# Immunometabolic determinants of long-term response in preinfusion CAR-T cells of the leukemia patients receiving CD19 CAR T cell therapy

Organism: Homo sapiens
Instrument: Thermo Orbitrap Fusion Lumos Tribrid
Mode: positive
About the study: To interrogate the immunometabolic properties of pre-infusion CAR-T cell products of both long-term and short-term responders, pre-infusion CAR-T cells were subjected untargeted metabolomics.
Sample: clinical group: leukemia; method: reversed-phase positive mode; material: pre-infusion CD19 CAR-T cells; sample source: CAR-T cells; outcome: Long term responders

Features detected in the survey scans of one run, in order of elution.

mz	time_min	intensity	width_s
990.8742	5.34	2.0e5	4
284.2068	5.35	1.1e6	3
192.1020	5.37	1.3e6	6
566.4277	5.37	1.7e5	2
131.1178	5.38	1.2e6	80
696.4376	5.41	1.9e5	3
122.0964	5.43	1.4e6	7
128.1070	5.43	2.3e5	3
213.1121	5.43	1.6e5	8
436.1750	5.46	3.9e5	3
209.1172	5.46	1.6e5	6
118.0862	5.50	1.4e6	35
996.3999	5.50	2.2e5	3
996.2894	5.51	2.4e5	2
794.6453	5.51	2.1e5	2
815.5106	5.51	2.0e5	3
271.1153	5.51	1.9e5	4
815.6019	5.52	2.7e5	2
815.4210	5.52	2.6e5	3
893.9763	5.52	2.3e5	3
815.6939	5.52	2.2e5	2
896.9618	5.52	1.8e5	4
897.0613	5.52	1.7e5	3
896.8611	5.53	1.8e5	4
140.0818	5.53	1.6e5	28
218.2115	5.55	2.7e5	4
139.0753	5.58	3.6e5	7
121.0841	5.59	1.5e6	2
1086.7810	5.59	4.6e5	3
209.1002	5.59	1.4e6	3
253.0641	5.59	4.4e5	3
1086.5300	5.59	2.2e5	3
163.0946	5.59	1.8e5	3
300.2780	5.62	2.1e5	3
329.1573	5.63	1.6e5	11
124.0868	5.64	2.9e5	3
109.0647	5.66	2.2e5	9
271.1519	5.67	1.7e5	7
188.0707	5.68	1.2e6	3
201.1023	5.68	1.0e6	3
159.0916	5.68	9.7e5	3
269.0897	5.68	7.4e5	3
291.0717	5.68	5.1e5	3
229.0973	5.68	4.7e5	3
130.0651	5.68	4.2e5	3
205.0971	5.68	3.0e5	3
165.0909	5.68	2.1e5	7
146.0601	5.68	1.8e5	3
122.0963	5.69	1.4e6	30
153.0910	5.69	3.8e5	12
111.0804	5.70	4.0e5	10
171.1015	5.70	2.3e5	9
271.1154	5.74	2.6e5	4
118.0861	5.75	1.3e6	30
211.1328	5.75	3.4e5	7
1045.7360	5.75	2.0e5	3
167.1065	5.78	2.6e5	34
321.1310	5.78	1.8e5	5
140.0817	5.81	2.7e5	10
218.2115	5.87	3.1e5	3
1251.1495	5.87	1.6e5	5
962.5796	5.88	2.4e5	5
962.6569	5.88	2.1e5	3
962.4242	5.88	1.8e5	3
894.0392	5.88	1.8e5	4
1042.6274	5.88	1.7e5	4
355.2409	5.88	1.6e5	28
893.7522	5.88	1.6e5	3
962.5024	5.89	1.9e5	4
274.1650	5.89	1.8e5	6
159.0836	5.92	1.8e5	24
219.0570	5.99	1.7e5	4
107.0702	6.00	3.6e5	3
227.1279	6.02	2.0e5	5
1051.3101	6.03	2.0e5	8
1201.4215	6.05	2.2e5	5
1051.5628	6.06	1.6e5	5
1050.6872	6.07	5.3e5	4
1121.3958	6.07	2.5e5	6
1293.0020	6.07	2.5e5	2
1121.6654	6.07	2.4e5	4
244.2270	6.07	2.0e5	4
1121.2631	6.07	1.7e5	6
1200.3510	6.08	1.4e6	4
1200.1358	6.08	1.1e6	4
1120.1943	6.08	1.1e6	4
1292.5295	6.08	9.8e5	4
1050.3709	6.08	8.8e5	4
1120.5956	6.08	6.2e5	4
1199.9216	6.08	5.3e5	5
1399.8238	6.08	3.3e5	3
1199.2806	6.08	2.0e5	3
1121.1309	6.08	1.9e5	3
1200.2805	6.09	1.6e6	3
1120.3283	6.09	1.5e6	4
1292.3782	6.09	1.0e6	3
1050.3106	6.09	9.1e5	3
1120.0616	6.09	9.1e5	3
1292.6854	6.09	9.0e5	4
1050.1830	6.09	8.6e5	4
1050.4982	6.09	8.1e5	3
1199.9912	6.09	7.7e5	4
1050.4336	6.09	7.3e5	5
1292.8392	6.09	6.7e5	4
1400.3256	6.09	6.5e5	4
1050.1194	6.09	5.6e5	4
1400.2410	6.09	5.2e5	4
1050.0575	6.09	5.0e5	4
313.1805	6.09	3.9e5	27
988.5247	6.09	3.6e5	3
1292.1447	6.09	3.6e5	3
988.7027	6.09	3.3e5	4
988.4101	6.09	3.0e5	3
1050.7512	6.09	2.3e5	2
1201.4921	6.09	1.7e5	7
1201.7063	6.09	1.6e5	3
1120.2617	6.10	1.5e6	4
1200.4222	6.10	1.4e6	3
1200.0661	6.10	1.4e6	3
1292.7641	6.10	1.2e6	3
1292.6092	6.10	1.1e6	4
1399.9910	6.10	8.9e5	4
1120.1276	6.10	8.6e5	4
1292.3017	6.10	8.5e5	4
1400.0740	6.10	7.6e5	3
1200.6373	6.10	6.5e5	4
1292.2223	6.10	5.2e5	5
1399.9056	6.10	4.6e5	4
1200.7837	6.10	4.1e5	3
178.2854	6.10	3.8e5	4
1199.8512	6.10	3.8e5	4
988.5841	6.10	3.6e5	4
1400.6539	6.10	2.3e5	2
1116.3189	6.10	1.8e5	3
1401.4904	6.10	1.7e5	8
1119.3947	6.10	1.7e5	3
1292.9172	6.11	5.0e5	4
878.3133	6.11	3.2e5	3
1119.9252	6.11	2.4e5	3
1054.1761	6.11	2.3e5	6
753.2706	6.11	1.9e5	3
1121.8584	6.11	1.6e5	4
1119.1951	6.11	1.6e5	3
1291.0696	6.11	1.6e5	4
1292.4522	6.12	1.2e6	4
184.2045	6.12	1.1e6	3
1053.9738	6.12	3.9e5	4
203.2123	6.12	3.7e5	3
146.1528	6.12	3.4e5	3
878.4797	6.12	3.3e5	3
1120.7994	6.12	3.1e5	5
1054.3736	6.12	3.0e5	4
1053.7732	6.12	2.8e5	4
1400.7390	6.12	2.4e5	3
1130.1816	6.12	2.0e5	3
1199.7805	6.12	1.8e5	4
128.1422	6.12	1.8e5	3
1027.4388	6.13	1.8e5	3
1130.2854	6.14	2.0e5	4
207.1579	6.15	2.2e5	2
227.1272	6.15	1.6e5	5
246.1332	6.16	3.6e5	3
229.1068	6.16	2.1e5	4
169.0854	6.17	5.3e5	6
292.2018	6.17	2.2e5	2
179.1067	6.18	1.7e5	14
124.0868	6.19	1.1e6	10
140.0816	6.19	4.2e5	15
122.0964	6.21	1.2e6	8
239.1257	6.21	2.3e5	4
183.0778	6.22	2.1e5	3
126.1025	6.26	2.6e5	11
295.1518	6.27	3.3e5	6
1122.2660	6.27	2.5e5	3
1122.0416	6.27	2.5e5	4
1010.2406	6.27	2.5e5	7
918.4016	6.27	2.2e5	2
1009.9393	6.27	2.1e5	4
1262.2961	6.27	2.0e5	4
918.1282	6.27	1.8e5	6
1122.3761	6.27	1.6e5	4
1122.1532	6.28	2.1e5	4
1009.8393	6.29	2.8e5	4
918.2190	6.29	2.3e5	4
893.3018	6.29	1.9e5	3
766.1180	6.30	3.7e5	3
766.2607	6.30	3.3e5	3
765.9743	6.30	2.8e5	2
1010.0408	6.30	2.6e5	6
1121.9293	6.30	2.2e5	7
893.4681	6.30	2.2e5	3
1010.1407	6.30	2.0e5	5
765.8304	6.30	2.0e5	3
1121.7091	6.30	1.6e5	4
171.1491	6.31	4.0e5	7
327.0394	6.31	3.0e5	3
349.0213	6.31	2.3e5	3
893.8017	6.31	1.7e5	3
344.0659	6.32	1.9e5	3
118.0862	6.36	1.2e6	11
